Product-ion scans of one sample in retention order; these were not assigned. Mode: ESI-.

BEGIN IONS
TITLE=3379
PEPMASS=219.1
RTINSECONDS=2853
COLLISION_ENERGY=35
175.0 7
201.1 100
201.9 3
END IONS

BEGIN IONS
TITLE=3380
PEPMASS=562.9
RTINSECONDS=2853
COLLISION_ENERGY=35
264.7 11
406.1 7
415.1 6
425.4 25
447.3 6
488.9 9
495.2 6
501.9 13
516.5 36
526.6 37
527.3 25
534.6 32
535.4 24
539.1 21
545.0 100
546.3 5
553.5 20
554.8 6
562.9 14
END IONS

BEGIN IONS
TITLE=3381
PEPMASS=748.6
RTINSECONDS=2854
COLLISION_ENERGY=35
486.0 23
595.9 36
615.4 17
663.9 12
676.6 100
679.6 47
684.8 22
701.7 31
726.1 80
730.9 48
END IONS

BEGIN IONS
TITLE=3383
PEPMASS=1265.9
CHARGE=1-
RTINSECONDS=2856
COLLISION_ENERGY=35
1005.8 14
1105.9 100
1111.0 3
1248.9 7
END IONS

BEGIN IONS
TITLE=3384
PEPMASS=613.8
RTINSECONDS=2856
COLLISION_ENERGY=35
242.8 29
293.2 7
498.1 21
501.9 28
515.4 31
517.7 66
524.9 37
528.0 14
549.8 26
552.0 7
552.8 27
558.9 14
566.9 49
568.0 100
569.5 44
593.1 18
594.1 12
595.7 48
596.9 40
601.5 28
END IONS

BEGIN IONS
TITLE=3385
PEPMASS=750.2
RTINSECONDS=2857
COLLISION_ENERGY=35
516.1 7
678.2 15
696.8 15
708.2 11
728.0 39
731.7 86
732.8 100
END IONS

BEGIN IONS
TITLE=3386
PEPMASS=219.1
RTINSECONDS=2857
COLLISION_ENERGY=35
175.1 3
201.0 100
201.9 3
203.2 2
END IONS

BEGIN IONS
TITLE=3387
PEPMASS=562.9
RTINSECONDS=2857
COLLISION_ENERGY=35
345.3 25
413.3 6
414.1 8
415.5 16
416.9 10
418.9 6
423.2 12
435.1 16
500.1 15
505.4 9
509.6 9
510.5 6
517.1 24
518.7 20
527.2 5
536.9 41
544.9 100
547.1 65
548.0 9
554.0 54
END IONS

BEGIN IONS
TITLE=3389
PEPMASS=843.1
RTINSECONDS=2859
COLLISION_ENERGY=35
724.5 11
796.9 51
810.0 28
813.9 100
820.2 52
823.7 19
825.8 44
END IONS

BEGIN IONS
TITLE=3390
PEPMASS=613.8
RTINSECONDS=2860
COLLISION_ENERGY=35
215.1 40
277.1 100
310.9 38
330.8 19
382.5 37
451.2 21
467.3 61
470.8 73
504.7 29
509.1 48
528.6 45
550.5 47
567.0 85
567.7 31
569.2 73
570.2 53
593.4 48
595.0 40
595.9 27
613.7 45
END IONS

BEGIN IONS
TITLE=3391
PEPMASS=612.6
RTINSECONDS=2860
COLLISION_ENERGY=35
191.1 10
296.9 18
356.0 28
358.9 15
404.1 13
423.2 8
427.4 11
467.0 9
487.1 16
560.0 10
567.0 100
568.5 55
569.7 18
570.9 20
593.0 30
594.1 45
594.8 41
602.8 50
612.3 30
END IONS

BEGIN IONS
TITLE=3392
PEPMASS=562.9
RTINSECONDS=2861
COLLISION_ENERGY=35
195.0 13
229.0 7
473.6 39
494.9 28
499.3 10
501.1 23
515.9 10
517.0 36
518.2 29
519.1 78
526.9 15
529.0 21
544.8 100
545.8 21
END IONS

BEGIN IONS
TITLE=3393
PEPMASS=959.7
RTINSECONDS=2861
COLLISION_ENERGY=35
735.8 23
846.8 27
850.1 100
859.4 29
863.8 7
903.1 26
908.8 17
915.6 15
END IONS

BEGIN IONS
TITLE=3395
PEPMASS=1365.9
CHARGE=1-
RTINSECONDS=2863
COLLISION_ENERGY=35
1206.0 100
END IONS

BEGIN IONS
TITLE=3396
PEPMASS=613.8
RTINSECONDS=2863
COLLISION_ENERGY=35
355.2 6
411.4 8
451.2 3
458.0 5
466.0 22
497.4 5
506.0 12
516.9 10
521.0 15
540.9 10
546.2 6
551.7 18
567.7 100
570.1 45
579.1 8
585.6 28
596.0 21
599.2 6
END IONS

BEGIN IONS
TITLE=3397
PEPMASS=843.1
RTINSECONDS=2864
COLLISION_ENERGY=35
736.7 44
750.9 16
760.6 52
774.9 24
778.7 34
780.3 88
782.2 91
786.9 38
810.6 72
822.0 38
822.8 86
823.8 31
825.4 100
END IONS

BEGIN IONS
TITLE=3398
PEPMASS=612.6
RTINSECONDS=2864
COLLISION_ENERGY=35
336.0 19
337.2 13
379.8 29
450.2 12
459.9 17
476.0 100
486.0 14
507.8 46
516.0 27
524.4 21
549.8 17
551.5 19
566.0 31
566.7 16
567.8 18
580.4 28
593.7 37
594.5 78
595.2 71
603.0 13
603.9 45
612.5 22
END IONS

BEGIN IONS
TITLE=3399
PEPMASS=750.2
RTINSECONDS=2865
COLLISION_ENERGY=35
470.1 25
522.0 24
558.0 38
580.3 37
634.0 47
635.9 40
676.1 43
682.1 51
684.4 58
686.3 22
687.9 57
701.8 16
703.7 100
704.5 77
706.0 38
709.2 12
721.6 22
723.3 39
726.8 20
735.0 51
END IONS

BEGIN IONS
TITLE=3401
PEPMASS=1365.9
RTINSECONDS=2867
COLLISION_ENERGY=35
1205.9 100
END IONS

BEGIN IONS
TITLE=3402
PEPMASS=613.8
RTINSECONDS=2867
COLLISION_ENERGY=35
239.0 25
396.9 65
441.2 13
478.1 15
480.1 14
509.2 14
559.0 14
566.1 100
567.9 55
569.0 9
570.1 11
575.2 33
581.4 59
586.1 7
587.0 18
590.3 25
591.9 75
594.6 63
595.5 30
597.0 47
END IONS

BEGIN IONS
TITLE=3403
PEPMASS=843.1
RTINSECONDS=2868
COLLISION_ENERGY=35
482.2 7
580.3 22
701.1 16
746.7 9
770.6 28
776.0 92
798.9 26
814.7 68
816.2 100
824.9 74
834.9 12
END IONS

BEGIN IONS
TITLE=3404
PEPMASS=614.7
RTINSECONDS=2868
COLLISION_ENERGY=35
485.3 10
494.6 23
503.1 18
538.9 25
553.5 10
556.1 9
567.9 22
569.0 70
570.3 12
571.1 7
576.0 15
582.7 57
584.9 16
586.8 7
591.9 20
595.7 8
596.8 100
598.6 14
600.1 27
606.6 28
610.9 14
614.8 18
END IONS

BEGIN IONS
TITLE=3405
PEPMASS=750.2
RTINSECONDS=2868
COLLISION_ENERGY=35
370.1 70
516.2 20
534.0 14
609.3 41
639.5 49
650.4 29
665.6 100
693.9 33
697.4 40
703.8 35
706.5 13
714.4 37
717.6 22
726.6 21
731.9 61
732.5 46
742.1 54
749.9 19
END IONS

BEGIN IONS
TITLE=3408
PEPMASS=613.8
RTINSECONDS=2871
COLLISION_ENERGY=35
335.0 18
375.1 11
472.1 10
481.2 36
495.0 7
515.4 30
517.9 7
522.8 18
539.6 15
546.7 30
553.6 16
566.6 8
567.8 36
569.7 100
577.9 22
583.9 13
590.5 38
591.8 25
593.1 29
595.3 34
596.1 5
604.6 18
END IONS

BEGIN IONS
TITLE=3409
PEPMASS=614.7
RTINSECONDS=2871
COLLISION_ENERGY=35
255.8 18
329.1 19
480.6 18
484.1 36
502.9 22
512.2 22
516.0 13
525.1 24
527.6 39
540.8 15
545.8 13
546.6 31
552.1 14
561.4 15
568.1 46
568.8 39
569.9 12
571.0 100
577.0 11
579.0 35
596.5 61
597.2 48
END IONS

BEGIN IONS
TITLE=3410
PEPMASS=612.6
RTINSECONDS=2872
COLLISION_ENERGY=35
297.3 29
353.3 22
451.3 30
480.5 11
499.2 15
512.5 18
539.0 25
547.7 18
549.5 10
554.8 42
557.7 12
566.0 25
567.1 47
568.0 22
575.6 13
593.4 98
594.2 76
595.0 100
595.7 33
END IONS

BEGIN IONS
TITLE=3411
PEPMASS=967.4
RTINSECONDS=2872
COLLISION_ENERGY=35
793.9 17
806.2 100
807.1 39
891.1 43
922.5 35
929.5 27
939.2 18
947.2 23
949.5 21
END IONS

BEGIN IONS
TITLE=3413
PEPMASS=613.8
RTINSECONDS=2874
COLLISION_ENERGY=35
314.3 37
387.2 29
403.2 45
467.0 70
468.4 8
497.2 14
501.5 21
539.2 16
554.1 45
567.9 84
582.1 11
586.4 15
595.7 100
596.8 50
604.5 45
605.6 17
END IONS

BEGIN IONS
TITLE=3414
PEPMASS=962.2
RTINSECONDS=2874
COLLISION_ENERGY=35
576.5 41
597.4 33
903.8 37
907.7 45
917.5 100
925.6 13
END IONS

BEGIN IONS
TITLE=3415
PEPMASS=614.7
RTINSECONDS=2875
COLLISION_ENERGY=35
421.1 26
445.0 59
501.0 23
524.7 22
526.2 20
542.0 11
551.9 9
559.3 40
568.6 77
569.2 47
571.3 8
579.3 21
585.9 22
587.0 13
591.6 100
594.9 16
596.9 14
600.0 11
605.4 37
END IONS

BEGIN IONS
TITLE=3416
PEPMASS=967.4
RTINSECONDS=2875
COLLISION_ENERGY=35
690.5 7
806.1 56
807.1 26
840.1 43
853.1 41
857.9 21
903.9 100
906.0 38
911.8 26
921.8 10
931.4 16
940.0 92
944.4 55
949.0 14
958.9 22
END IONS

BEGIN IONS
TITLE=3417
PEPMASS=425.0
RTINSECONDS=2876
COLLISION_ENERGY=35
193.0 6
211.1 12
260.7 13
277.0 17
279.2 73
281.2 13
289.3 11
293.3 18
329.3 30
351.0 7
352.8 12
357.0 100
366.0 17
366.7 15
378.7 51
379.6 32
381.1 97
389.1 12
391.1 37
397.3 13
407.1 44
416.9 35
END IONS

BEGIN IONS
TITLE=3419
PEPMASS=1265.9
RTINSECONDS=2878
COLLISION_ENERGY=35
906.1 21
1006.0 38
1106.0 100
END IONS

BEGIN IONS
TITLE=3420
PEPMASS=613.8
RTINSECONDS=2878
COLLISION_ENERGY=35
279.9 11
335.2 26
379.1 59
410.1 26
466.3 11
507.5 14
523.7 21
537.2 7
541.8 12
560.2 22
567.7 68
569.0 29
577.9 13
579.0 7
590.8 12
594.6 30
595.9 93
604.4 100
END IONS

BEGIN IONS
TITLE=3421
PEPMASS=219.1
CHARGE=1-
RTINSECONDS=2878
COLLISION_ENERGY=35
175.0 6
201.0 100
203.1 3
END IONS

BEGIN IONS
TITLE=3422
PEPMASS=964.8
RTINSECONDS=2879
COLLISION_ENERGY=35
946.2 70
964.6 100
END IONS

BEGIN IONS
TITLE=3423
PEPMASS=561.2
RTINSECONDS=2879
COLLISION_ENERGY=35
251.0 33
391.3 15
391.9 29
413.1 19
452.8 39
456.9 15
471.3 51
493.1 15
498.9 71
503.2 14
506.0 22
514.6 55
517.0 26
518.0 18
520.5 21
537.9 78
543.1 100
543.8 15
545.8 5
552.3 38
553.0 32
560.9 13
END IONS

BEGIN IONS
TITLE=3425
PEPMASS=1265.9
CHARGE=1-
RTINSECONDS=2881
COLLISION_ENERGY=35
1006.3 16
1106.0 100
1247.4 5
END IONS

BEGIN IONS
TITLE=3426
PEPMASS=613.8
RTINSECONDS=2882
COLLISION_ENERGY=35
329.1 28
452.3 100
487.1 10
520.2 64
524.3 17
538.0 50
567.2 12
568.0 58
569.0 35
572.8 44
582.0 44
588.9 10
591.2 21
591.9 97
595.0 30
596.5 65
END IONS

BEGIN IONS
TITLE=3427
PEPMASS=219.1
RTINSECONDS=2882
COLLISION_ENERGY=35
175.1 3
201.0 100
202.0 4
END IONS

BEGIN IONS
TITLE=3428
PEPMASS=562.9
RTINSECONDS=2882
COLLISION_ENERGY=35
287.2 15
467.0 26
469.8 52
474.6 15
491.1 11
504.1 100
515.0 14
516.4 29
518.2 12
519.3 44
521.0 21
525.8 18
530.3 17
534.7 20
539.5 51
543.7 11
544.8 84
546.0 13
547.6 18
553.5 42
554.3 27
562.8 30
END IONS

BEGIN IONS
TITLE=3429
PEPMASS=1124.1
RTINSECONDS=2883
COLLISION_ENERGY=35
904.6 100
END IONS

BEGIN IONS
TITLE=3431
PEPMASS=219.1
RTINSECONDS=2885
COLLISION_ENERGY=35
175.0 4
201.0 100
201.9 2
203.1 3
END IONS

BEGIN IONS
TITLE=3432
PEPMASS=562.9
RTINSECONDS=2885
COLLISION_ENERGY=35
403.3 6
445.9 9
473.6 13
478.0 10
487.1 25
494.6 41
495.3 13
502.7 6
503.5 8
506.7 9
517.3 65
518.8 16
519.4 18
526.0 7
526.8 17
532.5 9
539.7 9
540.6 13
542.8 16
544.7 100
554.2 6
562.8 12
END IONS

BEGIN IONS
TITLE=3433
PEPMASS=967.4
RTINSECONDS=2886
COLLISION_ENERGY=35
811.7 47
820.6 30
893.4 42
894.9 100
906.2 22
923.8 86
926.2 73
943.6 35
948.8 95
949.9 71
END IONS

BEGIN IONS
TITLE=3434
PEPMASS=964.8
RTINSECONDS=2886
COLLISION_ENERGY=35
730.0 33
906.2 100
918.6 31
932.0 14
936.4 27
947.6 76
END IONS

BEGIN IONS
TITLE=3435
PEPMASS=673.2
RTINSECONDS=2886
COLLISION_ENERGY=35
472.8 6
524.4 7
527.1 10
545.7 16
587.9 4
627.1 100
629.0 3
655.1 4
658.6 7
663.9 12
END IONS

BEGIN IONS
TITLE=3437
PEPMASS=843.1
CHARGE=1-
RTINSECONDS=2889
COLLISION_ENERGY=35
296.2 28
742.4 21
769.8 74
797.8 40
799.7 100
824.5 65
END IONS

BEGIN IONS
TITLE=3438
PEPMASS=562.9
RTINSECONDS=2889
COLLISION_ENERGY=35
279.8 8
394.8 24
417.3 8
437.1 14
453.9 14
462.3 22
475.8 90
478.2 10
488.8 15
490.8 40
500.7 35
505.0 38
512.3 13
516.6 100
517.2 10
517.8 16
536.5 42
544.9 23
END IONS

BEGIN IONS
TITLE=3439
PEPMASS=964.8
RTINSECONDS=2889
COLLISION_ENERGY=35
792.0 9
794.6 18
804.2 100
868.3 25
901.2 29
925.0 33
932.2 43
946.5 86
END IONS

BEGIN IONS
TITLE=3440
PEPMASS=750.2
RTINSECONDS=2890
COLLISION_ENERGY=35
496.0 10
538.2 10
653.9 6
677.7 5
703.4 43
712.2 5
713.9 17
730.5 100
732.0 52
732.9 36
735.2 26
737.2 46
739.8 42
750.5 10
END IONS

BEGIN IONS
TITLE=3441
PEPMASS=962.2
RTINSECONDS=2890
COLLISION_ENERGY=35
820.5 21
872.1 44
896.4 100
915.4 36
916.5 16
940.2 9
943.6 28
944.2 30
954.8 9
END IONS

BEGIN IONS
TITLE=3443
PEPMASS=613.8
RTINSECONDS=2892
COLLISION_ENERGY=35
321.1 25
467.9 17
481.4 27
485.4 10
523.7 7
545.7 12
555.7 6
567.0 76
567.7 43
569.2 39
569.8 11
580.5 19
583.5 100
590.2 38
595.4 15
END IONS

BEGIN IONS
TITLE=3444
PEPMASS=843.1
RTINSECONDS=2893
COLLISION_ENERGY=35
512.8 22
618.1 43
635.9 21
753.9 13
775.3 14
796.7 21
813.5 38
819.9 61
825.0 100
END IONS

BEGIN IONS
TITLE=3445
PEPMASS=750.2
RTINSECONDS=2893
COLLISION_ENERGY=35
405.5 20
531.4 15
647.0 9
659.9 100
676.8 16
704.0 61
706.1 38
707.7 32
724.8 78
731.8 81
732.8 27
741.1 24
END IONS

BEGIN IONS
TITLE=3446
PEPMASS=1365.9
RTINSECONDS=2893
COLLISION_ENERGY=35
1235.1 100
END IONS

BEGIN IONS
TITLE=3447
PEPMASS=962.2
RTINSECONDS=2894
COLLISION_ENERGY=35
667.5 45
779.8 59
812.4 94
815.4 54
888.4 28
906.2 22
915.3 29
925.7 45
932.2 100
END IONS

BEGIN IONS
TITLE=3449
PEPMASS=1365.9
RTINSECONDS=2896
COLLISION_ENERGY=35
719.3 100
1206.2 51
END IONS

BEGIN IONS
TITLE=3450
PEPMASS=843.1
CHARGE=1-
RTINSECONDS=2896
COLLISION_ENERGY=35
474.2 12
619.0 27
625.2 14
697.3 28
750.4 14
789.6 16
794.6 15
796.5 100
798.4 29
819.7 13
824.3 44
825.6 19
END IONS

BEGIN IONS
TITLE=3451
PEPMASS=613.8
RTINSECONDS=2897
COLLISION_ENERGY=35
242.9 32
466.0 18
467.3 15
473.9 38
479.0 50
480.0 14
486.0 21
523.9 44
545.2 90
550.9 72
553.3 27
566.9 100
568.6 95
570.7 57
572.6 28
577.9 33
584.6 18
588.5 19
595.4 19
604.1 33
604.9 45
606.0 20
END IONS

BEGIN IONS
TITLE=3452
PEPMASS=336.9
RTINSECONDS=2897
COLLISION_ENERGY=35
96.9 2
147.0 16
158.0 5
190.9 100
207.2 3
235.2 6
237.0 9
241.2 6
262.8 6
264.3 6
269.2 3
274.0 4
280.1 3
289.0 4
290.2 27
291.2 34
292.9 66
301.5 10
304.8 8
307.1 6
309.4 9
319.1 45
END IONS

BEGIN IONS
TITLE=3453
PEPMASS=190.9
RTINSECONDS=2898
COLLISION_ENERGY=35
109.3 3
129.1 3
146.9 100
149.0 2
173.0 3
END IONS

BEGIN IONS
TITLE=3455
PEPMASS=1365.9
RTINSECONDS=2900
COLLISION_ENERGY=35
1206.2 100
END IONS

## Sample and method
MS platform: LTQ-FT (Thermo Fisher Scientific)
Run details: blank injection
Dataset: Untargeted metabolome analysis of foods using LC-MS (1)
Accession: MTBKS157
